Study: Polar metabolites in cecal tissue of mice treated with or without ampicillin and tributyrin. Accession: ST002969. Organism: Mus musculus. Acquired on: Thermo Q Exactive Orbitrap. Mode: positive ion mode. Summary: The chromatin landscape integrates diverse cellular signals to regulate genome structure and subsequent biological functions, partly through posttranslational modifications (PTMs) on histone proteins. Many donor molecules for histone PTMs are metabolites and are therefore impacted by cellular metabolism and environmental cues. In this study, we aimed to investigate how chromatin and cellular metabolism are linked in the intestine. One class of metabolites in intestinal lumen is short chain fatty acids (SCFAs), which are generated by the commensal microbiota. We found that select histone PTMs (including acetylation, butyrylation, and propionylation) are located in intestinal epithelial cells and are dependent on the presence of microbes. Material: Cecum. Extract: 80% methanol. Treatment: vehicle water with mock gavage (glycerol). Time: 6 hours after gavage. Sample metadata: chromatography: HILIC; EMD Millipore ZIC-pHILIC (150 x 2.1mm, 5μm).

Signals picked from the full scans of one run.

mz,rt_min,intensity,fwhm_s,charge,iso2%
248.114,2.97,7.7e4,31,-,-
304.212,2.97,6.4e4,9,-,-
745.592,2.97,5.4e5,42,-,-
763.593,2.97,4.9e5,31,1,-
548.317,2.97,4.1e5,7,-,-
747.571,2.97,4.1e5,49,-,-
772.619,2.97,3.5e5,45,-,-
771.608,2.97,2.9e5,76,-,-
722.510,2.97,2.6e5,78,-,-
726.540,2.97,2.3e5,64,-,-
796.583,2.97,2.3e5,45,-,-
740.521,2.97,2.1e5,64,-,-
792.553,2.97,2.1e5,47,-,-
776.555,2.97,1.9e5,62,1,-
534.296,2.97,1.9e5,9,-,-
716.558,2.97,1.6e5,42,1,-
765.561,2.97,1.4e5,18,-,-
743.540,2.97,1.3e5,34,-,-
736.575,2.97,1.0e5,22,-,-
284.331,3.00,1.4e5,22,-,-
101.071,3.00,1.3e5,14,-,-
298.097,3.00,9.5e4,38,-,-
813.682,3.00,4.1e5,16,-,-
743.577,3.00,3.5e5,47,-,-
791.563,3.00,3.4e5,16,-,-
795.607,3.00,3.2e5,76,-,-
773.587,3.00,3.2e5,45,-,-
731.541,3.00,3.0e5,45,-,-
837.618,3.00,3.0e5,53,-,-
796.618,3.00,2.8e5,38,-,-
830.568,3.00,2.5e5,69,1,-
790.620,3.00,2.2e5,33,-,-
733.609,3.00,2.2e5,9,-,-
839.633,3.00,1.9e5,60,-,-
702.539,3.00,1.4e5,49,-,-
740.557,3.00,1.4e5,42,1,-
818.606,3.00,1.4e5,33,-,-
716.522,3.00,1.1e5,62,1,-
700.527,3.00,1.0e5,58,-,-
622.407,3.00,1.0e5,9,-,-
634.539,3.00,9.0e4,100,-,-
690.505,3.00,8.4e4,9,-,-
568.316,3.00,8.4e4,5,-,-
839.561,3.00,7.2e4,16,-,-
194.085,3.03,5.8e5,33,1,-
181.026,3.03,4.6e5,54,-,-
190.107,3.03,4.4e5,22,1,-
102.128,3.03,2.0e5,107,-,-
158.081,3.03,8.0e4,29,-,-
774.598,3.03,3.8e5,25,-,-
749.530,3.03,3.3e5,67,-,-
753.561,3.03,2.8e5,60,-,-
793.592,3.03,2.6e5,69,-,-
764.557,3.03,2.0e5,62,-,-
778.572,3.03,1.2e5,58,1,-
748.577,3.03,1.1e5,18,-,-
738.541,3.03,1.1e5,45,-,-
771.571,3.03,9.8e4,71,-,-
636.555,3.03,8.2e4,44,-,-
815.632,3.03,7.0e4,35,-,-
822.599,3.03,6.9e4,86,-,-
86.060,3.06,4.3e5,45,-,-
130.159,3.06,2.8e5,27,1,-
96.044,3.06,2.5e5,58,-,-
150.112,3.06,1.3e5,29,-,-
172.097,3.06,9.5e4,41,-,-
654.331,3.06,3.7e5,107,1,-
637.305,3.06,2.0e5,109,-,-
730.571,3.06,9.6e4,29,-,-
743.637,3.06,8.0e4,22,-,-
651.535,3.06,7.1e4,15,-,-
100.112,3.09,6.7e5,106,-,-
338.341,3.09,6.6e5,45,1,-
90.055,3.09,6.3e5,283,-,-
134.081,3.09,4.8e5,33,1,-
160.097,3.09,2.4e5,49,1,-
59.060,3.09,2.2e5,69,-,-
74.096,3.09,2.2e5,109,-,-
99.055,3.09,1.4e5,107,-,-
194.118,3.09,1.3e5,36,-,-
106.086,3.09,1.2e5,27,-,-
112.087,3.09,1.1e5,53,-,-
150.058,3.09,9.0e4,25,-,-
331.284,3.09,8.4e4,29,-,-
157.170,3.09,7.7e4,36,-,-
161.092,3.09,7.4e4,80,-,-
805.555,3.09,1.2e5,47,-,-
719.540,3.09,6.4e4,47,-,-
304.300,3.12,2.4e5,27,1,-
88.112,3.12,2.1e5,93,-,-
742.632,3.12,1.7e5,44,-,-
713.608,3.12,1.1e5,33,-,-
798.535,3.12,8.6e4,49,-,-
858.597,3.12,6.7e4,49,-,-
714.604,3.15,4.5e5,40,1,-
686.573,3.15,4.2e5,38,1,16
796.523,3.15,1.4e5,42,1,-
778.536,3.15,8.9e4,49,-,-
638.308,3.15,6.4e4,100,-,-
72.995,3.18,1.8e5,13,-,-
